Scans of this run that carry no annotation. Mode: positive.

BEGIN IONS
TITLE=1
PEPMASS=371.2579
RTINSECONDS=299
325.2513 999
371.2577 928
147.1154 463
353.2446 343
145.1003 306
326.2574 267
199.1474 202
307.2419 189
335.2391 126
355.2632 111
197.1325 104
213.1649 102
119.0840 101
309.2528 99
133.1001 87
171.1152 86
354.2517 83
219.1391 76
109.0999 74
185.1322 73
243.1364 72
105.0676 70
175.1472 69
229.1588 69
148.1188 66
159.1104 65
131.0838 65
161.1345 65
END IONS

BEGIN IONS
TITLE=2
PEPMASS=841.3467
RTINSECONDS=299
841.3471 999
426.2531 168
781.3233 165
371.2606 124
455.3155 110
339.1925 104
389.2665 89
325.2533 81
602.8796 78
279.1693 74
721.3021 70
445.2280 68
602.3701 59
426.7536 56
411.2447 55
722.3067 52
481.2243 47
782.3335 45
131.0858 44
601.2597 44
603.8815 43
211.1147 42
446.2280 40
353.2483 40
390.2690 40
449.2868 35
326.2607 34
409.2491 34
END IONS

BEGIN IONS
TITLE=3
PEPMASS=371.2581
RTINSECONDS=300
371.2577 999
325.2518 782
147.1161 363
353.2463 272
145.1003 229
326.2550 200
307.2418 136
199.1474 110
335.2355 100
161.1313 100
197.1312 93
211.1486 70
165.1259 69
159.1162 67
213.1635 64
133.0999 61
119.0841 61
243.1368 59
354.2522 52
245.1531 44
157.1011 42
185.1328 42
183.1165 39
201.1622 39
143.0853 38
148.1187 36
187.1469 36
169.1006 36
END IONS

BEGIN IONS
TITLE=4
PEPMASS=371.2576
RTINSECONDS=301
371.2583 999
325.2523 862
147.1160 500
353.2462 310
145.1000 255
326.2552 172
307.2426 146
335.2350 133
199.1468 118
211.1467 96
161.1322 93
197.1326 92
213.1628 91
354.2519 71
159.1165 69
165.1271 65
133.1007 62
243.1376 51
148.1189 50
119.0844 47
225.1632 43
171.1165 42
183.1152 40
185.1309 40
143.0840 39
173.1310 39
187.1476 36
229.1580 35
END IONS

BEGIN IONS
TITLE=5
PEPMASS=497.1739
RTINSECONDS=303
497.1778 999
277.0681 165
129.0517 55
375.1408 39
495.1679 17
495.3020 16
261.1135 15
459.3497 14
479.3668 14
177.1070 13
376.1405 13
198.1086 12
278.0702 12
167.1431 12
261.2119 12
121.1003 11
321.1862 11
163.0131 11
194.2486 11
479.6874 11
494.2430 10
149.9952 10
159.1238 10
197.0157 10
224.1413 10
380.2224 10
222.1128 10
377.0961 10
END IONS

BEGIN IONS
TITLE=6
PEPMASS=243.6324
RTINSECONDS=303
232.1221 999
223.1180 588
232.0902 465
241.1272 426
163.0586 356
131.0229 341
83.9788 333
156.0462 317
231.0903 287
222.0958 279
197.0967 248
139.0107 240
166.0792 240
230.9304 224
161.1323 217
171.0563 217
233.1244 209
224.1167 201
105.9284 194
159.0273 194
197.1305 194
213.1564 186
119.0784 178
90.9460 170
149.0219 170
189.0810 170
END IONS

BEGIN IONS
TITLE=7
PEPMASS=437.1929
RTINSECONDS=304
437.1929 999
321.0539 118
306.1067 93
305.1016 57
289.0824 49
435.1888 28
290.0899 24
307.0961 24
353.2020 23
304.0967 22
400.2870 20
141.0881 20
417.3297 18
308.1011 18
149.0914 18
288.0675 18
389.0794 17
223.1507 17
149.1295 16
261.1078 16
322.0596 16
323.0606 16
95.0822 14
417.1206 14
435.3301 14
241.1126 14
268.0931 14
161.1274 14
END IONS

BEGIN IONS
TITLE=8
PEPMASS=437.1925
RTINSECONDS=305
437.1936 999
321.0543 105
305.1024 62
289.0818 60
149.0917 33
435.3208 25
177.1134 23
287.0710 23
302.2664 22
435.2527 20
399.3199 20
161.1297 19
199.1035 19
99.0788 18
163.0632 18
306.1010 18
263.0833 16
325.0610 16
213.0025 15
288.0818 15
244.0815 15
307.1161 15
321.0025 14
151.0583 14
401.3373 14
124.0780 13
133.1340 13
139.1099 13
END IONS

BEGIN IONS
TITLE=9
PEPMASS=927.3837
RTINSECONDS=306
927.3846 999
923.0154 555
867.3692 236
924.0134 151
868.3543 107
365.2133 104
567.2531 84
807.3369 73
193.0997 71
747.3197 68
869.3754 64
305.1907 55
868.4126 55
748.3150 52
195.1213 50
790.9927 50
171.0761 48
137.0599 48
566.9597 45
507.2509 44
145.0992 43
167.0844 42
453.9401 41
545.3474 41
808.3569 41
627.2722 39
678.9933 39
169.0999 38
END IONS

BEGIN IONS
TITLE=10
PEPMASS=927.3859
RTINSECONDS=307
927.3838 999
867.3638 236
923.0099 222
807.3498 134
868.3641 108
305.1935 80
924.0274 79
365.2062 62
567.2549 61
808.3443 55
169.0988 47
687.2935 47
507.2294 44
129.0679 41
627.2537 39
627.2824 37
922.9171 33
247.9306 32
485.2567 30
747.3015 30
131.0816 29
425.2308 29
179.0831 29
347.0471 29
678.9775 29
246.9211 28
155.0822 27
233.1342 27
END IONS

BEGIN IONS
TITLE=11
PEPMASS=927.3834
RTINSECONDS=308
927.3832 999
923.0134 246
867.3631 199
924.0152 93
807.3456 82
868.3619 78
747.3282 60
627.2791 58
195.1186 55
305.1857 49
507.2429 47
365.2098 45
869.3643 41
181.1002 40
748.3071 37
169.1010 36
247.1442 36
567.2593 35
922.9114 35
687.3151 33
306.1897 33
447.2036 30
568.2580 28
250.9105 28
808.3400 27
263.1686 25
147.0734 24
486.2534 24
END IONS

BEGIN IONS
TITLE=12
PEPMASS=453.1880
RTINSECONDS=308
453.1879 999
97.1008 86
451.1761 86
419.3350 85
337.2291 83
451.0536 83
113.0952 81
149.0640 77
191.1846 68
305.2527 63
239.1691 62
241.0337 60
433.3046 57
451.2493 57
451.3680 57
114.0885 56
397.2675 56
105.0709 54
432.3149 53
155.0943 51
365.0372 51
153.1350 50
213.1148 50
405.2082 50
437.3128 50
251.2473 48
217.0914 45
338.6672 45
END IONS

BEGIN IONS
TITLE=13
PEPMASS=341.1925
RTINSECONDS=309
341.1913 999
163.0751 838
105.0314 261
339.1113 80
307.1545 55
186.2296 50
192.0652 50
270.1362 47
339.1508 47
140.0554 46
138.0884 44
196.9920 43
243.0425 43
203.1189 42
165.0941 40
260.1877 40
176.9908 39
189.1297 39
305.2471 39
132.9724 37
210.0018 37
132.0977 36
166.1356 36
229.1003 36
144.1091 34
147.0831 34
286.1374 34
117.0695 33
END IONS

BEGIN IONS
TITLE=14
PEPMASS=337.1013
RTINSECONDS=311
337.1047 999
335.2186 237
294.2463 11
128.9573 9
145.0813 9
195.1038 9
335.2714 9
135.1243 8
149.1017 8
320.2702 7
211.0931 7
228.2397 7
154.9421 7
180.1502 7
99.0872 6
295.0911 6
247.1525 6
97.0634 6
275.2073 6
319.2102 6
219.1567 6
137.1305 5
160.1031 5
238.1885 5
269.1294 5
138.0534 5
147.1169 5
305.2033 5
END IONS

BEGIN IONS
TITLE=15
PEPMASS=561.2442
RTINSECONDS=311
561.2428 999
501.2170 221
187.0508 155
442.2074 135
325.1173 129
559.3212 121
337.1107 115
243.1076 109
249.1224 100
430.3067 98
321.1077 94
441.1921 86
309.1490 84
381.1732 84
336.0955 82
396.2999 80
545.3947 80
173.0189 78
361.1964 78
351.1815 76
347.2538 74
369.2012 74
558.3802 72
505.2969 68
137.0435 66
208.1835 66
456.9606 66
483.5722 66
END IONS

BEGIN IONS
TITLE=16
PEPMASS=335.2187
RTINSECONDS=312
335.2190 999
333.2022 33
149.0577 25
333.1552 10
247.0848 10
105.0336 8
227.1223 8
256.8696 7
263.0930 7
301.1988 7
89.0210 6
254.1949 6
247.1604 6
121.1051 5
194.1067 5
107.0821 5
266.1884 5
END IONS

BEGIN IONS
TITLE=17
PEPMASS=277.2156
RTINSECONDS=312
277.2173 999
95.0852 225
193.1279 160
137.0260 139
242.2014 125
259.2003 125
147.0420 121
79.0563 118
105.0325 118
154.1220 114
243.1818 114
139.0726 108
151.1530 104
194.2427 104
244.1336 104
117.0671 101
93.0679 97
221.1446 97
110.1101 90
121.0994 90
148.0749 90
232.1269 90
241.1852 90
174.9964 87
129.0710 83
259.1608 83
81.0691 80
157.1004 80
END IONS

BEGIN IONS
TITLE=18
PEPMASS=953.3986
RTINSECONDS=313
953.3990 999
331.2072 125
893.3864 102
391.2178 87
894.3788 83
207.1177 63
658.3475 47
117.0670 46
653.2851 46
951.5912 46
233.1396 45
713.2999 45
872.4026 45
833.3805 43
777.3561 42
286.1779 39
272.1768 38
351.2123 38
365.1295 38
620.3401 38
271.1548 36
805.8807 36
920.4825 36
393.2177 35
194.1081 34
349.2524 34
369.2081 34
442.5409 34
END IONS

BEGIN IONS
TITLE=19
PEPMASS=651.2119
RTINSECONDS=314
337.1040 999
338.1058 214
335.2175 119
337.2361 35
336.2186 33
649.4327 30
339.1053 23
END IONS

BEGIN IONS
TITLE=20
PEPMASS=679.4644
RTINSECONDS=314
365.1344 999
679.4600 748
337.1020 403
366.1397 310
338.1096 113
335.2155 87
163.0727 53
491.2177 45
383.1432 44
369.7037 43
339.1053 41
584.3286 41
330.9350 40
336.2282 39
365.1854 39
247.0971 36
376.2160 36
415.3012 36
557.3401 36
389.2732 35
630.1365 35
235.1286 34
203.1310 33
321.2058 33
677.3291 33
297.1776 32
615.3630 32
661.4394 31
END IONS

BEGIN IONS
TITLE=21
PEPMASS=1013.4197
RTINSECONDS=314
1013.4225 999
954.4008 161
953.4027 149
893.3866 129
391.2249 109
833.3632 92
311.1295 89
773.3345 83
703.3962 59
167.0822 55
594.2681 53
1009.4755 52
183.1175 52
653.2675 52
894.3856 51
955.4020 50
619.2246 49
173.0963 48
834.3514 46
533.2900 45
169.1001 42
620.2349 42
704.4355 42
180.0932 41
775.3450 41
193.1034 39
198.1068 38
1011.5158 38
END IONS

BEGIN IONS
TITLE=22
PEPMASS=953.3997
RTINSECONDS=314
953.3989 999
893.3737 153
653.2896 102
894.3808 71
204.0853 67
533.2638 63
593.2793 52
714.3021 49
143.0817 47
180.0882 47
895.3087 40
207.1139 39
221.1328 39
713.3062 39
895.3786 37
211.1140 35
391.2375 35
459.2429 35
949.3759 35
194.1134 33
281.1959 33
247.1323 32
909.0334 32
123.0825 30
178.0707 29
371.2036 29
655.2820 29
165.0867 28
END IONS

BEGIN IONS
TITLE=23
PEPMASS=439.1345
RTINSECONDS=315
439.1356 999
87.0433 87
300.2652 87
96.0900 80
257.2305 80
372.2133 80
285.1741 78
133.0898 76
137.1354 76
195.1367 76
359.2199 76
420.1052 76
233.0811 74
407.2927 74
437.1950 74
289.0748 72
346.2686 72
270.2261 69
89.0619 67
285.2348 67
391.1782 67
93.0714 65
147.1171 65
181.0466 63
229.0485 63
396.2888 63
109.0989 60
188.0954 60
END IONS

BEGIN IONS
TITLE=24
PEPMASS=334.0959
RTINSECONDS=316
149.0587 999
150.0621 135
334.0965 106
105.0321 90
END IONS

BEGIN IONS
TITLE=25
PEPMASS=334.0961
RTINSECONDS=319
149.0587 999
334.0966 273
150.0623 134
105.0321 121
215.0215 34
197.0113 32
179.0002 24
END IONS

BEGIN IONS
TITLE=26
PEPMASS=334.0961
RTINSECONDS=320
149.0588 999
334.0966 284
150.0620 126
105.0320 116
215.0225 42
197.0112 29
179.0010 21
END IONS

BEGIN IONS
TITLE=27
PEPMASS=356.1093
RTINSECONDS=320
149.0582 999
356.1073 353
105.0313 196
150.0632 78
197.0115 50
217.0626 43
267.0498 42
311.0813 38
215.0218 36
95.0822 34
215.1798 31
179.0013 27
107.0855 27
119.0872 26
195.1277 26
319.2218 25
149.1309 22
331.3766 22
337.2311 22
161.1341 21
177.1690 21
261.1877 21
181.0380 21
208.0878 20
243.2122 20
END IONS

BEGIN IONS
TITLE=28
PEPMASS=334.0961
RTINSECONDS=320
149.0585 999
334.0961 365
150.0620 136
105.0325 110
215.0219 32
197.0120 25
END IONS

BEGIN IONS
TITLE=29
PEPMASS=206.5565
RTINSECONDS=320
105.0321 999
197.0122 212
165.1166 189
204.0544 164
195.0490 148
179.0007 138
160.9907 118
150.9843 100
106.0353 48
197.0450 47
205.0511 43
143.9981 41
95.0465 36
190.0947 36
165.0831 33
192.0045 31
125.0644 30
165.0509 28
166.1143 28
196.9864 27
116.9979 26
195.0115 26
END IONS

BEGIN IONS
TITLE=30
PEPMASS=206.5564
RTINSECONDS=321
105.0320 999
197.0102 213
204.0524 173
195.0491 138
165.1142 136
106.0332 89
179.0023 67
148.0862 65
160.9910 63
124.0884 53
131.0815 53
204.0902 46
102.9711 37
77.0366 35
132.0920 35
204.1188 31
168.9991 30
187.2257 30
178.1093 28
179.1767 28
117.0692 27
133.0982 27
125.0686 25
187.1152 25
150.9733 24
149.0576 23
165.9657 23
160.1143 22
END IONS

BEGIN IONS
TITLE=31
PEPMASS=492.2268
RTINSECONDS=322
334.0959 999
149.0583 217
335.0988 120
197.0112 71
105.0318 70
475.1046 66
215.0227 59
371.0777 42
389.0904 34
179.0012 33
160.9897 32
285.0627 28
336.0916 24
267.0542 23
476.1077 23
150.0626 20
END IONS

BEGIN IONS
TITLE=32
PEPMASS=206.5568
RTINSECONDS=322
105.0323 999
195.0497 400
204.0536 273
179.0002 142
148.0863 87
106.0364 80
197.0093 74
165.1126 71
166.0929 59
95.0442 55
196.0777 42
142.0745 37
196.1192 37
190.0946 34
150.1008 32
160.9922 32
198.0040 32
133.9741 31
205.0507 31
194.9985 29
95.0756 27
84.9563 25
149.0616 25
196.0543 25
77.0355 24
168.9856 24
185.1019 24
END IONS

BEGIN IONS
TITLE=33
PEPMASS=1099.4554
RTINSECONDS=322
1099.4513 999
1039.4463 117
979.4179 92
1040.4358 72
919.3837 61
799.3555 60
859.3654 60
537.2750 50
1041.4282 50
183.1151 49
785.3795 44
209.1288 41
740.3303 37
860.3637 36
357.2303 35
231.1424 35
285.0578 35
207.1162 33
339.1953 33
225.1256 33
247.1396 32
1095.4843 32
477.2593 31
861.3729 31
980.4132 31
199.1097 30
764.8790 30
677.3236 30
END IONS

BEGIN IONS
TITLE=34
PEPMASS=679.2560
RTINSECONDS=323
365.1346 999
337.1046 551
366.1397 212
338.1058 118
677.4413 40
677.4847 23
364.1265 23
364.2487 22
END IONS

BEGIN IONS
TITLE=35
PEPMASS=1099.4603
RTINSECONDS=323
1099.4609 999
1039.4395 144
919.3987 84
979.4143 65
980.4194 64
1040.4384 61
167.0864 58
739.3216 37
859.3801 35
219.1103 35
799.3461 33
537.2816 30
920.3875 28
193.0976 25
277.1744 22
740.3272 22
1095.4866 21
1096.6390 21
1096.5194 20
577.2979 19
997.4662 19
921.4163 18
289.1538 18
499.2389 18
387.2804 17
411.1836 17
979.3362 17
259.1635 16
END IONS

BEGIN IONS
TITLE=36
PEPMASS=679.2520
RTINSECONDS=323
365.1352 999
337.1044 519
366.1390 235
338.1089 94
363.1227 59
677.4442 51
149.0604 34
367.1467 33
365.0772 26
END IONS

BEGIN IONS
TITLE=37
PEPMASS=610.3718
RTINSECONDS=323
610.3760 999
337.1057 860
338.1064 201
282.2808 188
451.0479 106
300.2874 90
451.5406 77
607.4052 64
299.1073 62
357.1122 61
93.0681 60
151.0467 60
167.0983 58
334.0867 57
149.0598 56
193.0728 56
205.0735 56
179.0005 54
226.2231 54
399.0819 54
446.2022 52
295.1466 49
299.2143 49
267.1180 48
401.1871 48
508.2229 48
186.0828 46
293.1751 46
END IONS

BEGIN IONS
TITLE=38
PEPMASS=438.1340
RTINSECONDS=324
438.1330 999
321.0551 151
289.0852 139
305.0993 132
299.2550 101
306.1072 74
334.0893 70
215.0231 50
288.0707 50
322.0571 50
152.9927 50
155.0068 50
290.0795 48
169.0139 42
422.2637 41
229.0395 39
419.3553 39
435.2677 39
399.0760 37
276.1641 34
135.1142 33
210.0397 31
396.7582 31
147.1172 30
231.0923 30
287.0748 30
172.0083 29
149.0573 28
END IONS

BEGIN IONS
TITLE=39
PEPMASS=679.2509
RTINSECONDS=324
365.1347 999
337.1030 574
366.1385 241
338.1099 87
363.1234 69
677.4496 48
149.0595 42
338.0753 40
367.1358 24
363.2167 23
243.0976 23
663.4045 22
361.2341 22
END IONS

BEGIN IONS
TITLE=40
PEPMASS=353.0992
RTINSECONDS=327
233.0772 999
353.0992 664
234.0809 109
END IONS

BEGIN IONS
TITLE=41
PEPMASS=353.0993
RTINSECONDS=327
233.0779 999
353.0990 828
234.0782 91
261.2180 28
END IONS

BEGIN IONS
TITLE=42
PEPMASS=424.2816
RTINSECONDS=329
424.2870 999
252.2687 661
270.2732 155
155.0083 107
171.1178 95
230.2131 91
253.2654 91
157.1044 89
267.1780 89
409.2678 86
137.1268 82
163.1480 79
193.1376 79
253.1596 77
332.2652 67
165.0897 66
389.3167 66
161.0971 61
237.0557 61
260.1692 61
406.2642 61
215.2389 59
407.2657 59
409.3679 58
205.1152 54
239.9129 54
298.0985 54
324.1931 54
END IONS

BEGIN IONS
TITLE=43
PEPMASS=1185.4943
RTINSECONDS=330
1185.4934 999
1125.4724 147
1065.4572 117
877.4642 80
1126.4703 79
1066.4469 75
1005.4255 66
825.3582 53
443.2586 38
383.2330 35
1006.4424 32
260.1490 31
765.3427 28
945.4098 27
180.0886 27
183.1133 27
167.0863 26
946.4297 26
707.9846 25
257.1342 24
1067.3990 24
259.1433 23
587.2911 23
1127.4705 23
505.2864 22
249.1679 22
257.0307 21
886.3850 21
END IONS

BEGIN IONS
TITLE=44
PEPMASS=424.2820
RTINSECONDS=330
424.2833 999
252.2693 460
406.2758 145
270.2787 143
320.3017 113
253.2674 106
122.0259 69
422.3474 63
375.0359 61
151.1100 60
231.1761 58
239.1486 57
210.2175 54
367.1925 54
186.1112 52
373.2486 52
407.2747 50
147.1336 49
340.7032 47
180.9851 46
195.1403 46
321.1390 46
131.0826 44
174.0773 44
249.0669 44
411.1595 44
138.0982 43
142.0107 43
END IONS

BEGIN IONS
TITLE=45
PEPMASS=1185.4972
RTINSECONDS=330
1185.4980 999
1125.4756 165
1065.4540 153
1066.4446 83
1005.4398 63
1127.4742 61
1126.4834 51
1006.4389 49
945.4108 47
444.2646 43
207.1176 36
221.1305 36
946.4222 33
825.3577 33
169.1019 32
480.2271 31
219.1174 30
181.1022 28
503.2931 26
885.3911 25
206.1091 23
826.3906 23
947.4415 23
1066.5027 22
1125.3612 22
191.0779 21
401.2431 20
706.3192 20
END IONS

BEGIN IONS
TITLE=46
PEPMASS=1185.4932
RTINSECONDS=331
1185.4952 999
1125.4766 154
1065.4608 88
1005.4362 80
945.4146 79
1126.4873 78
1006.4284 54
1127.4690 52
1181.5463 43
885.3936 42
1066.4587 39
1067.4567 37
946.3864 32
169.0999 32
165.0654 28
1126.4019 28
564.3066 26
1183.4878 26
886.3837 25
825.3617 24
299.1632 23
425.2466 23
609.2255 23
243.1168 22
135.0768 21
1150.5857 21
185.1333 21
645.2979 20
END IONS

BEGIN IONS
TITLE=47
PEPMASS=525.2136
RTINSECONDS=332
525.2065 999
305.1002 150
261.1100 121
409.1242 73
403.1730 66
157.0804 61
523.2228 54
509.3816 44
147.1187 43
523.3142 42
79.0554 37
247.1670 37
306.1024 36
85.0982 35
184.0659 35
166.0841 34
189.0184 33
388.2133 33
253.1415 32
297.2210 32
327.2840 32
261.1525 31
516.8223 30
117.0934 29
511.3987 29
235.0745 28
307.1200 28
239.1534 28
END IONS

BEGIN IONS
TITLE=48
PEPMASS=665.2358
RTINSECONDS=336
351.1197 999
337.1039 671
352.1242 239
338.1062 119
353.1219 40
335.1239 20
END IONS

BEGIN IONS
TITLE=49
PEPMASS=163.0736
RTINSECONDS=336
163.0735 999
105.0324 157
119.0484 155
147.0803 36
77.0387 32
151.0664 22
137.0580 18
END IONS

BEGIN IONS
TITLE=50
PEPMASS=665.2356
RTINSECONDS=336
351.1199 999
337.1039 767
352.1230 205
338.1082 162
353.1224 35
335.1259 27
END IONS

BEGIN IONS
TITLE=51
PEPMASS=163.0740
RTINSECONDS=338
163.0743 999
119.0483 130
105.0302 120
120.0533 52
89.0562 24
106.0346 16
END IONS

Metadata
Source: Homo sapiens
Acquired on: maXis
Material: feces
Dataset: Danone fermentation study
Repository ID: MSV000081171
